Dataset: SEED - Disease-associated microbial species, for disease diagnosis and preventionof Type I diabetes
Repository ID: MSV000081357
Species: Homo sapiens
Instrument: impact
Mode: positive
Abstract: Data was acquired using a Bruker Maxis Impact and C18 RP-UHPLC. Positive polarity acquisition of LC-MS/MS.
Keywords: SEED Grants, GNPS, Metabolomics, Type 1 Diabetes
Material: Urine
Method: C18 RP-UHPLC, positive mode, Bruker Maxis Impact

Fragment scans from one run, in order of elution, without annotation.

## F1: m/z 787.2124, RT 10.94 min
[
mz[158.968]=42,
mz[226.954]=126,
mz[243.947]=42,
mz[764.212]=906,
mz[764.405]=39,
mz[764.546]=999,
mz[764.881]=800,
mz[765.213]=387,
mz[765.547]=158,
mz[765.887]=54,
mz[783.547]=47,
mz[783.886]=38
]

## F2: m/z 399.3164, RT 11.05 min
[
mz[129.990]=180,
mz[397.301]=39,
mz[397.341]=33,
mz[399.317]=999
]

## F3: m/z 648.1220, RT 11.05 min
[
mz[158.967]=22,
mz[226.955]=84,
mz[243.947]=22,
mz[337.114]=108,
mz[447.301]=20,
mz[606.018]=21,
mz[607.957]=23,
mz[608.156]=24,
mz[627.871]=33,
mz[628.038]=33,
mz[628.209]=29,
mz[634.165]=44,
mz[634.372]=62,
mz[634.573]=64,
mz[634.771]=58,
mz[635.205]=36,
mz[635.360]=41,
mz[635.536]=22,
mz[645.531]=22,
mz[648.123]=999
]

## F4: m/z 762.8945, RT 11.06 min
[
mz[158.968]=280,
mz[216.928]=359,
mz[218.926]=183,
mz[226.955]=999,
mz[352.907]=276,
mz[380.255]=259,
mz[389.263]=230,
mz[409.274]=276,
mz[409.779]=170,
mz[420.896]=219,
mz[438.297]=236,
mz[438.798]=291,
mz[447.299]=219,
mz[467.319]=199,
mz[496.337]=231,
mz[525.365]=194,
mz[554.387]=164,
mz[554.894]=245,
mz[563.391]=223,
mz[621.432]=177,
mz[639.518]=251,
mz[678.605]=165,
mz[722.423]=312,
mz[731.647]=160,
mz[737.522]=186,
mz[748.870]=195,
mz[749.052]=212,
mz[759.209]=164,
mz[759.529]=215,
mz[762.905]=197
]

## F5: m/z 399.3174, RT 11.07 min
[
mz[90.977]=38,
mz[129.991]=152,
mz[197.982]=28,
mz[379.323]=28,
mz[397.341]=31,
mz[399.317]=999
]

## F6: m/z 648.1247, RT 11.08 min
[
mz[90.979]=31,
mz[129.990]=37,
mz[158.968]=32,
mz[226.955]=108,
mz[265.970]=39,
mz[304.980]=29,
mz[337.111]=199,
mz[438.298]=40,
mz[467.329]=30,
mz[613.016]=33,
mz[628.204]=44,
mz[634.171]=80,
mz[634.374]=86,
mz[634.576]=99,
mz[634.773]=72,
mz[634.985]=42,
mz[635.044]=51,
mz[635.167]=41,
mz[635.368]=83,
mz[635.548]=47,
mz[646.052]=37,
mz[648.125]=999
]

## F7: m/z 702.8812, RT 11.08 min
[
mz[90.979]=123,
mz[158.967]=205,
mz[226.955]=999,
mz[227.957]=35,
mz[294.946]=35,
mz[362.934]=150,
mz[365.146]=40,
mz[430.921]=77,
mz[639.510]=260,
mz[660.592]=42,
mz[660.985]=48,
mz[661.178]=31,
mz[678.201]=71,
mz[678.606]=71,
mz[687.005]=63,
mz[687.201]=92,
mz[687.405]=39,
mz[687.610]=55,
mz[687.805]=52,
mz[687.912]=31,
mz[694.084]=37,
mz[699.414]=34,
mz[700.162]=36,
mz[700.494]=47,
mz[701.257]=40
]

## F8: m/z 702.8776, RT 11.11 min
[
mz[90.979]=53,
mz[158.968]=216,
mz[226.957]=999,
mz[227.963]=39,
mz[265.968]=31,
mz[294.943]=62,
mz[362.934]=102,
mz[430.918]=60,
mz[639.509]=194,
mz[660.788]=32,
mz[661.001]=34,
mz[678.403]=46,
mz[678.602]=45,
mz[678.793]=37,
mz[687.005]=73,
mz[687.211]=91,
mz[687.406]=80,
mz[687.612]=56,
mz[687.813]=58,
mz[699.410]=46,
mz[700.162]=34,
mz[700.503]=58,
mz[701.100]=35
]

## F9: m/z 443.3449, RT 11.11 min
[
mz[129.991]=58,
mz[158.968]=45,
mz[315.104]=57,
mz[333.115]=56,
mz[389.179]=62,
mz[440.520]=52,
mz[441.329]=41,
mz[443.344]=999
]

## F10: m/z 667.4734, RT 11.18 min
[
mz[90.978]=118,
mz[158.967]=277,
mz[226.956]=828,
mz[265.967]=98,
mz[283.269]=158,
mz[311.307]=214,
mz[620.528]=61,
mz[620.703]=67,
mz[625.572]=103,
mz[628.204]=61,
mz[635.384]=99,
mz[642.706]=65,
mz[642.872]=102,
mz[642.970]=103,
mz[643.191]=100,
mz[643.381]=123,
mz[643.579]=65,
mz[651.714]=105,
mz[651.781]=198,
mz[651.977]=215,
mz[652.184]=195,
mz[652.390]=147,
mz[652.587]=77,
mz[657.058]=67,
mz[657.391]=188,
mz[664.395]=168,
mz[664.495]=88,
mz[664.559]=145,
mz[664.731]=228,
mz[664.894]=141,
mz[665.578]=105,
mz[665.883]=60,
mz[667.470]=999
]

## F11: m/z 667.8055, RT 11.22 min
[
mz[90.980]=71,
mz[158.967]=241,
mz[226.957]=460,
mz[243.952]=49,
mz[265.967]=63,
mz[283.269]=187,
mz[311.302]=153,
mz[362.934]=49,
mz[634.367]=62,
mz[642.545]=87,
mz[642.982]=57,
mz[643.045]=80,
mz[643.174]=54,
mz[651.464]=114,
mz[651.790]=126,
mz[651.978]=218,
mz[652.184]=159,
mz[652.377]=47,
mz[657.221]=58,
mz[657.400]=54,
mz[664.560]=52,
mz[664.721]=77,
mz[664.895]=73,
mz[665.074]=50,
mz[665.489]=41,
mz[665.581]=80,
mz[665.977]=165,
mz[666.133]=81,
mz[666.220]=289,
mz[667.805]=999
]

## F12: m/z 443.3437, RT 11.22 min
[
mz[90.979]=101,
mz[107.969]=49,
mz[129.991]=63,
mz[179.071]=63,
mz[389.173]=46,
mz[440.531]=58,
mz[441.326]=61,
mz[443.345]=999
]

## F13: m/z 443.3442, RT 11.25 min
[
mz[129.991]=128,
mz[158.970]=55,
mz[259.038]=53,
mz[389.176]=88,
mz[441.328]=60,
mz[443.345]=999
]

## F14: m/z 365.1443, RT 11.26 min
[
mz[90.978]=999,
mz[158.968]=501,
mz[226.958]=282,
mz[243.103]=75,
mz[363.184]=47,
mz[365.144]=632
]

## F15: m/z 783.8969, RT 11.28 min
[
mz[129.986]=19,
mz[158.969]=30,
mz[226.956]=114,
mz[243.948]=29,
mz[265.975]=38,
mz[362.938]=41,
mz[379.921]=24,
mz[438.303]=16,
mz[447.911]=19,
mz[607.480]=32,
mz[660.791]=26,
mz[713.602]=26,
mz[714.033]=22,
mz[764.210]=484,
mz[764.546]=520,
mz[764.882]=338,
mz[765.214]=121,
mz[765.457]=19,
mz[765.552]=25,
mz[780.291]=21,
mz[780.540]=26,
mz[781.553]=18,
mz[783.893]=999
]

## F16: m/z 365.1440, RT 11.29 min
[
mz[90.978]=999,
mz[158.968]=389,
mz[226.957]=257,
mz[363.220]=45,
mz[365.146]=445
]

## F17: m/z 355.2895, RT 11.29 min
[
mz[90.978]=122,
mz[355.291]=999
]

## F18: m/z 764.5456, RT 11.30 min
[
mz[90.980]=9,
mz[101.073]=43,
mz[158.968]=16,
mz[216.926]=12,
mz[218.923]=11,
mz[226.956]=72,
mz[265.978]=8,
mz[270.985]=6,
mz[294.944]=6,
mz[352.907]=8,
mz[362.933]=6,
mz[422.894]=6,
mz[496.340]=10,
mz[496.848]=8,
mz[525.360]=7,
mz[554.380]=7,
mz[607.474]=6,
mz[608.475]=7,
mz[687.244]=7,
mz[737.520]=7,
mz[740.263]=6,
mz[740.308]=6,
mz[740.440]=8,
mz[748.648]=11,
mz[748.854]=9,
mz[749.046]=13,
mz[749.247]=6,
mz[762.346]=8,
mz[764.545]=999
]

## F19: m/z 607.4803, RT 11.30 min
[
mz[90.979]=30,
mz[129.990]=127,
mz[158.967]=72,
mz[197.978]=36,
mz[226.956]=123,
mz[265.969]=150,
mz[325.219]=999,
mz[326.222]=224,
mz[327.234]=992,
mz[328.236]=252,
mz[604.351]=62,
mz[605.852]=31,
mz[607.482]=855
]

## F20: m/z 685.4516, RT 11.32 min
[
mz[226.954]=5,
mz[660.787]=5,
mz[667.472]=6,
mz[669.592]=11,
mz[669.801]=10,
mz[669.998]=6,
mz[685.451]=999
]

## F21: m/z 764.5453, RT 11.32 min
[
mz[90.977]=8,
mz[101.073]=78,
mz[158.967]=23,
mz[216.928]=21,
mz[218.925]=13,
mz[226.957]=61,
mz[265.969]=8,
mz[352.904]=13,
mz[409.281]=9,
mz[420.887]=8,
mz[438.295]=8,
mz[438.803]=7,
mz[496.348]=10,
mz[695.797]=8,
mz[713.817]=8,
mz[721.432]=6,
mz[722.229]=12,
mz[722.437]=11,
mz[722.831]=8,
mz[739.836]=7,
mz[740.435]=7,
mz[747.739]=7,
mz[748.667]=9,
mz[748.850]=14,
mz[762.492]=6,
mz[764.545]=999
]

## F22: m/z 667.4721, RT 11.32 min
[
mz[90.978]=32,
mz[158.968]=84,
mz[226.955]=139,
mz[283.271]=63,
mz[284.274]=23,
mz[311.304]=60,
mz[325.218]=38,
mz[327.238]=68,
mz[496.288]=34,
mz[552.342]=33,
mz[607.478]=78,
mz[608.409]=26,
mz[642.553]=22,
mz[642.714]=22,
mz[642.869]=28,
mz[643.179]=28,
mz[643.372]=23,
mz[651.714]=27,
mz[651.776]=32,
mz[651.984]=66,
mz[652.185]=32,
mz[652.582]=27,
mz[657.550]=29,
mz[657.729]=24,
mz[664.391]=29,
mz[664.478]=26,
mz[664.726]=46,
mz[665.230]=25,
mz[665.585]=22,
mz[665.718]=31,
mz[665.963]=59,
mz[667.472]=999
]

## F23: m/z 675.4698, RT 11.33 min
[
mz[90.978]=85,
mz[129.991]=122,
mz[158.968]=88,
mz[197.980]=67,
mz[226.956]=278,
mz[265.966]=285,
mz[325.219]=482,
mz[326.224]=168,
mz[327.234]=531,
mz[328.236]=121,
mz[337.108]=34,
mz[365.144]=88,
mz[495.287]=99,
mz[551.339]=59,
mz[607.412]=102,
mz[607.480]=999,
mz[608.485]=442,
mz[609.481]=96,
mz[628.196]=37,
mz[642.977]=42,
mz[643.182]=37,
mz[643.397]=64,
mz[643.584]=33,
mz[649.879]=71,
mz[652.014]=35,
mz[652.180]=45,
mz[652.374]=33,
mz[660.587]=105,
mz[660.791]=140,
mz[660.988]=111,
mz[661.188]=62,
mz[663.472]=50,
mz[672.062]=33,
mz[672.234]=33,
mz[672.401]=90
]

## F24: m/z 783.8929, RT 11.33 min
[
mz[90.977]=12,
mz[124.085]=21,
mz[158.967]=32,
mz[226.956]=93,
mz[243.948]=19,
mz[265.970]=17,
mz[304.976]=11,
mz[327.231]=15,
mz[362.931]=16,
mz[380.256]=12,
mz[525.365]=12,
mz[607.480]=28,
mz[678.383]=11,
mz[740.038]=18,
mz[749.063]=13,
mz[764.211]=230,
mz[764.457]=12,
mz[764.543]=202,
mz[764.880]=128,
mz[765.216]=63,
mz[765.548]=20,
mz[765.887]=12,
mz[766.645]=11,
mz[780.793]=14,
mz[783.893]=999
]

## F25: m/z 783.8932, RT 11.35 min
[
mz[129.990]=14,
mz[158.969]=21,
mz[226.956]=83,
mz[242.927]=12,
mz[243.947]=28,
mz[265.969]=16,
mz[362.935]=12,
mz[378.908]=14,
mz[524.359]=12,
mz[713.622]=12,
mz[740.053]=10,
mz[740.245]=11,
mz[757.625]=12,
mz[764.147]=17,
mz[764.209]=172,
mz[764.544]=181,
mz[764.737]=11,
mz[764.884]=70,
mz[765.217]=70,
mz[765.534]=11,
mz[765.886]=13,
mz[780.538]=16,
mz[782.342]=14,
mz[783.893]=999
]

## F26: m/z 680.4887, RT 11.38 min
[
mz[135.007]=165,
mz[158.969]=229,
mz[216.927]=115,
mz[226.956]=420,
mz[265.965]=105,
mz[270.982]=115,
mz[337.115]=192,
mz[365.146]=520,
mz[366.148]=95,
mz[495.283]=337,
mz[551.335]=245,
mz[552.348]=152,
mz[607.399]=114,
mz[608.411]=102,
mz[635.372]=134,
mz[643.371]=116,
mz[648.377]=101,
mz[651.789]=158,
mz[651.991]=171,
mz[652.187]=142,
mz[657.897]=104,
mz[663.472]=150,
mz[664.471]=100,
mz[669.399]=209,
mz[669.590]=174,
mz[669.795]=243,
mz[671.888]=91,
mz[672.062]=154,
mz[672.232]=95,
mz[677.148]=130,
mz[677.467]=99,
mz[678.198]=497,
mz[678.406]=678,
mz[678.602]=643,
mz[678.801]=286,
mz[680.481]=999
]

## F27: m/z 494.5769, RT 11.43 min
[
mz[90.979]=175,
mz[158.968]=215,
mz[226.955]=135,
mz[270.322]=17,
mz[492.471]=13,
mz[494.577]=999
]

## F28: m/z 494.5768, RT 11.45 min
[
mz[90.979]=167,
mz[158.967]=338,
mz[226.919]=18,
mz[226.956]=222,
mz[270.319]=16,
mz[492.563]=20,
mz[494.578]=999
]

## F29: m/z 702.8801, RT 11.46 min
[
mz[90.979]=56,
mz[158.967]=202,
mz[226.956]=999,
mz[227.957]=35,
mz[294.946]=68,
mz[362.934]=151,
mz[430.925]=61,
mz[687.005]=43,
mz[687.209]=51,
mz[687.406]=42,
mz[687.603]=31,
mz[699.401]=31
]

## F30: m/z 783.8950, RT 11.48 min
[
mz[129.989]=9,
mz[158.967]=8,
mz[226.957]=49,
mz[243.954]=8,
mz[265.964]=15,
mz[362.932]=7,
mz[380.259]=5,
mz[389.264]=8,
mz[398.881]=5,
mz[409.273]=8,
mz[430.925]=7,
mz[438.299]=13,
mz[467.320]=5,
mz[496.345]=5,
mz[525.368]=7,
mz[583.400]=7,
mz[612.426]=5,
mz[669.460]=6,
mz[737.514]=7,
mz[758.143]=5,
mz[764.209]=27,
mz[764.551]=26,
mz[764.877]=11,
mz[765.201]=7,
mz[765.547]=5,
mz[769.046]=6,
mz[775.073]=6,
mz[782.065]=6,
mz[783.894]=999
]
